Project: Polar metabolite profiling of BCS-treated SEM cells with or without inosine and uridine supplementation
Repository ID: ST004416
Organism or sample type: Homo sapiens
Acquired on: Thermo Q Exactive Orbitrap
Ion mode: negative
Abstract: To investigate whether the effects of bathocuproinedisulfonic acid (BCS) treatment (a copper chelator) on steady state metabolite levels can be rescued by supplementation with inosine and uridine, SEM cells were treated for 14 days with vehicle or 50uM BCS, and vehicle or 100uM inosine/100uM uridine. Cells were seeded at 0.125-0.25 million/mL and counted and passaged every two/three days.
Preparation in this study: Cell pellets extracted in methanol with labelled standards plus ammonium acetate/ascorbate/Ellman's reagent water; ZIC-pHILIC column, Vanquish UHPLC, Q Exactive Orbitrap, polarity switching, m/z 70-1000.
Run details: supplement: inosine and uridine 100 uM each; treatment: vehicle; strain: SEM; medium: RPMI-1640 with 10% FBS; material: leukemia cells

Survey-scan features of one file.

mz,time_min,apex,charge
170.029,1.66,2.1e4,-
277.181,1.66,2.0e4,-
115.008,1.68,3.1e4,-
299.186,1.68,2.3e4,-
111.058,1.68,2.2e4,-
155.011,1.68,2.1e4,-
106.042,1.74,1.3e5,-
707.144,1.74,8.7e4,-
822.541,1.74,8.0e4,-
83.025,1.74,6.9e4,-
136.053,1.74,4.3e4,-
134.037,1.74,4.2e4,-
867.521,1.78,2.2e5,-
791.549,1.78,9.1e4,-
325.167,1.78,6.3e4,-
883.539,1.80,1.4e6,-
654.304,1.80,1.2e6,1
135.031,1.80,9.8e5,-
819.522,1.80,3.7e5,-
434.308,1.80,2.0e5,-
811.536,1.80,1.9e5,-
813.552,1.80,1.7e5,-
484.305,1.82,5.9e5,-
865.508,1.82,4.7e5,1
787.537,1.82,3.4e5,-
859.538,1.82,2.5e5,-
122.992,1.82,1.9e5,-
773.538,1.82,1.8e5,-
626.273,1.82,1.5e5,-
98.509,1.82,1.3e5,-
838.564,1.84,3.7e5,1
751.193,1.84,2.6e5,-
309.174,1.86,6.3e5,-
722.516,1.86,5.0e5,-
843.564,1.86,3.2e5,-
747.520,1.88,8.5e5,1
862.558,1.88,6.8e5,-
870.590,1.88,6.6e5,-
844.575,1.88,3.5e5,-
98.398,1.88,3.2e5,-
735.175,1.90,1.0e6,-
760.518,1.90,8.9e5,-
810.532,1.90,7.4e5,-
138.987,1.90,6.2e5,-
690.157,1.90,4.6e5,-
889.580,1.90,4.0e5,-
94.995,1.90,2.9e5,-
153.993,1.92,1.1e6,-
179.018,1.92,9.7e5,-
281.249,1.92,9.3e5,-
108.004,1.92,8.7e5,-
836.549,1.92,8.4e5,-
750.195,1.92,8.4e5,-
506.978,1.92,7.0e5,-
767.547,1.92,6.9e5,-
284.260,1.92,4.9e5,-
821.578,1.94,1.5e6,-
297.153,1.94,1.4e6,-
94.226,1.94,1.2e6,-
337.012,1.94,1.1e6,-
248.080,1.94,1.0e6,-
353.975,1.94,9.4e5,-
334.001,1.94,9.2e5,-
884.542,1.94,8.2e5,-
863.570,1.94,7.9e5,-
744.556,1.94,7.8e5,-
868.575,1.94,7.1e5,-
857.524,1.94,4.4e5,-
878.976,1.96,1.0e6,-
834.532,1.96,9.8e5,1
763.565,1.96,9.7e5,-
269.248,1.96,9.7e5,-
786.533,1.96,9.0e5,-
154.986,1.96,8.8e5,-
154.997,1.96,8.5e5,-
764.528,1.96,6.8e5,1
279.162,1.96,4.6e5,-
861.555,1.98,8.3e5,-
110.992,1.98,8.0e5,-
181.017,1.98,6.3e5,-
689.154,1.98,6.1e5,-
182.029,1.98,6.0e5,-
675.102,1.98,5.5e5,-
106.996,1.98,5.3e5,-
226.109,1.98,4.8e5,-
340.203,1.98,4.7e5,-
761.520,1.98,4.5e5,-
382.998,1.99,1.4e6,-
426.987,1.99,1.2e6,-
154.964,1.99,8.2e5,-
150.016,1.99,8.1e5,-
380.035,1.99,7.4e5,-
277.991,1.99,7.4e5,-
289.024,1.99,7.1e5,-
528.272,1.99,7.0e5,-
312.172,1.99,6.9e5,-
94.336,1.99,6.0e5,-
316.010,1.99,5.7e5,-
230.995,1.99,5.3e5,-
154.982,1.99,3.3e5,-
818.558,2.01,9.8e5,1
742.541,2.01,7.5e5,-
763.208,2.01,6.2e5,-
812.547,2.01,6.0e5,-
363.978,2.01,5.6e5,-
393.769,2.01,5.4e5,-
348.037,2.01,5.1e5,-
94.335,2.01,3.8e5,-
94.226,2.03,1.6e6,-
105.752,2.03,1.5e6,-
94.113,2.03,1.4e6,-
108.004,2.03,1.1e6,-
225.011,2.03,9.2e5,-
750.549,2.03,7.7e5,1
213.187,2.03,6.5e5,-
288.016,2.03,6.1e5,-
164.019,2.03,4.9e5,-
199.171,2.05,1.6e6,-
792.543,2.05,1.5e6,1
251.096,2.05,1.4e6,-
94.753,2.05,1.3e6,-
290.990,2.05,1.3e6,-
848.607,2.05,1.2e6,1
257.989,2.05,1.2e6,-
185.970,2.05,1.1e6,-
122.992,2.05,9.7e5,-
847.595,2.05,9.6e5,-
498.289,2.05,7.7e5,-
135.987,2.05,6.9e5,-
549.959,2.05,6.3e5,-
860.615,2.05,5.0e5,-
94.996,2.05,4.5e5,-
278.983,2.05,4.3e5,-
422.768,2.07,1.3e6,-
378.811,2.07,1.2e6,-
153.993,2.07,1.1e6,-
547.962,2.07,1.0e6,-
308.990,2.07,8.5e5,-
350.987,2.07,5.9e5,-
289.980,2.07,4.7e5,-
225.928,2.07,4.7e5,-
185.156,2.07,3.7e5,-
107.992,2.07,3.7e5,-
171.140,2.09,1.4e6,-
135.031,2.09,1.1e6,-
485.992,2.09,4.0e5,-
153.947,2.11,3.3e5,-
333.091,2.13,1.3e6,-
682.014,2.13,1.2e6,-
721.158,2.13,3.4e5,-
210.041,2.15,1.0e6,-
226.182,2.15,6.0e5,-
438.991,2.15,5.8e5,-
448.307,2.15,5.0e5,-
748.531,2.15,4.5e5,-
269.131,2.15,3.0e5,-
879.978,2.15,2.8e5,-
122.992,2.17,9.5e5,-
379.199,2.17,9.4e5,-
423.223,2.17,9.3e5,-
350.016,2.17,9.1e5,-
274.002,2.17,8.1e5,-
422.762,2.17,7.9e5,-
332.993,2.17,5.8e5,-
870.591,2.17,5.6e5,-
871.594,2.17,5.6e5,-
289.102,2.17,5.4e5,-
584.357,2.17,3.5e5,-
244.998,2.17,3.3e5,-
201.114,2.17,3.0e5,-
327.180,2.17,2.7e5,-
143.109,2.19,1.4e6,-
212.076,2.19,1.2e6,-
205.160,2.19,8.1e5,-
221.082,2.19,6.2e5,-
717.394,2.19,3.5e5,-
75.009,2.19,2.0e5,-
129.094,2.20,1.2e6,-
106.996,2.20,4.8e5,-
99.009,2.20,4.2e5,-
185.119,2.20,3.1e5,-
154.049,2.20,2.8e5,-
236.039,2.20,2.5e5,-
135.031,2.24,1.1e6,-
673.369,2.24,4.6e5,-
147.031,2.24,4.4e5,-
165.042,2.24,4.2e5,-
888.572,2.24,4.1e5,-
96.970,2.24,3.2e5,-
254.698,2.26,5.7e5,-
214.145,2.28,1.5e6,-
171.104,2.28,8.9e5,-
241.145,2.28,7.0e5,-
183.103,2.28,2.7e5,-
115.078,2.30,1.3e6,-
173.119,2.30,5.3e5,-
76.970,2.30,5.1e5,-
258.171,2.30,4.8e5,-
241.085,2.30,3.7e5,-
157.088,2.30,3.3e5,-
